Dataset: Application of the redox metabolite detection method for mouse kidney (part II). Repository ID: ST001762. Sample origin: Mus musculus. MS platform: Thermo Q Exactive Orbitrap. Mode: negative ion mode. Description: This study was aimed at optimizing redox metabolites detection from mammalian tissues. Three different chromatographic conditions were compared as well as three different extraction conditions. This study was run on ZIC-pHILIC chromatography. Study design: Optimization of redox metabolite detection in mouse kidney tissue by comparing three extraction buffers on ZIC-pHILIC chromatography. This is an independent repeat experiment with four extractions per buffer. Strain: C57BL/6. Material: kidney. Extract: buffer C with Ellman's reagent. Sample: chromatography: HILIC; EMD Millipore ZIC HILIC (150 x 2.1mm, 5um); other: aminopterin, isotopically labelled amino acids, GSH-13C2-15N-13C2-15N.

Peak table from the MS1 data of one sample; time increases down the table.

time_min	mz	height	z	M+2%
6.88	133.087	1.3e5	-	-
6.88	169.087	1.0e5	-	-
6.88	121.041	9.0e4	-	-
6.90	153.030	1.7e5	-	-
6.90	102.056	1.2e5	-	-
6.93	305.029	5.3e5	1	-
6.93	354.063	2.2e5	-	-
6.93	98.490	8.1e4	-	-
6.94	327.012	2.6e5	-	-
6.95	460.900	1.9e5	-	-
6.95	233.030	9.7e4	-	-
6.97	143.046	3.9e5	-	-
6.97	187.098	3.4e5	1	-
6.97	173.057	3.1e5	-	-
6.97	328.981	9.8e4	-	-
6.97	156.943	7.5e4	-	-
6.97	230.067	7.2e4	-	-
7.00	100.986	9.6e5	-	-
7.00	174.978	4.1e5	-	-
7.00	374.086	9.3e4	-	-
7.00	348.994	7.9e4	-	-
7.00	215.067	7.0e4	-	-
7.02	387.081	1.7e5	1	-
7.02	233.078	5.0e5	-	-
7.02	175.072	2.3e5	-	-
7.02	356.033	2.1e5	1	-
7.02	214.970	1.1e5	-	-
7.02	569.166	9.0e4	-	-
7.05	168.078	4.1e5	1	-
7.05	171.103	2.4e5	-	-
7.05	425.105	1.5e5	-	-
7.05	183.103	7.8e4	-	-
7.05	272.071	7.6e4	-	-
7.05	334.078	7.2e4	-	-
7.05	157.051	7.1e4	-	-
7.07	285.998	2.1e5	1	47
7.07	393.083	8.0e4	-	-
7.10	317.975	3.3e5	1	9
7.10	228.993	1.1e5	-	-
7.10	128.072	1.1e5	-	-
7.10	132.067	9.7e4	-	-
7.10	258.921	7.5e4	-	-
7.12	394.057	4.1e5	-	-
7.12	254.034	3.6e5	-	-
7.12	90.971	2.2e5	-	-
7.12	122.086	2.1e5	-	-
7.12	140.978	1.1e5	-	-
7.12	302.161	8.2e4	1	-
7.12	159.066	7.9e4	-	-
7.15	121.029	6.0e5	-	-
7.15	350.959	2.0e5	-	-
7.15	185.969	1.6e5	-	-
7.15	370.945	7.3e4	-	-
7.17	188.939	1.1e5	-	-
7.17	127.076	7.4e4	-	-
7.17	138.968	7.1e4	-	-
7.17	169.087	7.1e4	-	-
7.20	229.959	3.6e5	-	-
7.20	172.958	3.5e5	-	-
7.20	242.080	3.3e5	1	-
7.20	349.151	8.7e4	-	-
7.20	215.093	7.2e4	-	-
7.22	392.073	8.4e5	-	-
7.22	114.056	5.1e5	-	-
7.22	376.046	3.5e5	-	-
7.22	261.061	3.3e5	1	-
7.22	447.018	2.5e5	1	-
7.22	122.968	2.0e5	-	-
7.22	349.967	1.4e5	-	-
7.22	174.072	8.9e4	-	-
7.22	255.062	8.9e4	-	-
7.22	395.060	8.0e4	-	-
7.25	265.025	1.3e5	-	-
7.25	342.560	7.6e4	-	-
7.27	297.047	2.5e5	-	-
7.27	260.089	9.1e4	-	-
7.30	883.125	3.4e5	1	-
7.30	103.999	2.1e5	-	-
7.30	806.136	1.5e5	1	-
7.30	139.051	1.2e5	-	-
7.30	198.954	8.7e4	-	-
7.30	322.998	8.6e4	-	-
7.32	301.068	5.2e5	1	-
7.32	219.032	2.8e5	-	-
7.32	294.036	2.8e5	3	-
7.32	254.698	2.5e5	-	-
7.32	151.051	1.8e5	-	-
7.32	208.993	1.8e5	-	-
7.32	437.087	1.6e5	1	-
7.32	227.045	1.5e5	-	-
7.32	304.981	1.4e5	-	-
7.32	218.031	1.3e5	-	-
7.32	134.047	1.1e5	-	-
7.32	305.032	1.0e5	-	-
7.34	455.098	3.0e5	1	-
7.35	151.996	2.3e5	-	-
7.35	179.056	2.0e5	-	-
7.35	167.005	7.5e4	-	-
7.35	74.994	7.4e4	-	-
7.37	293.702	7.1e5	1	-
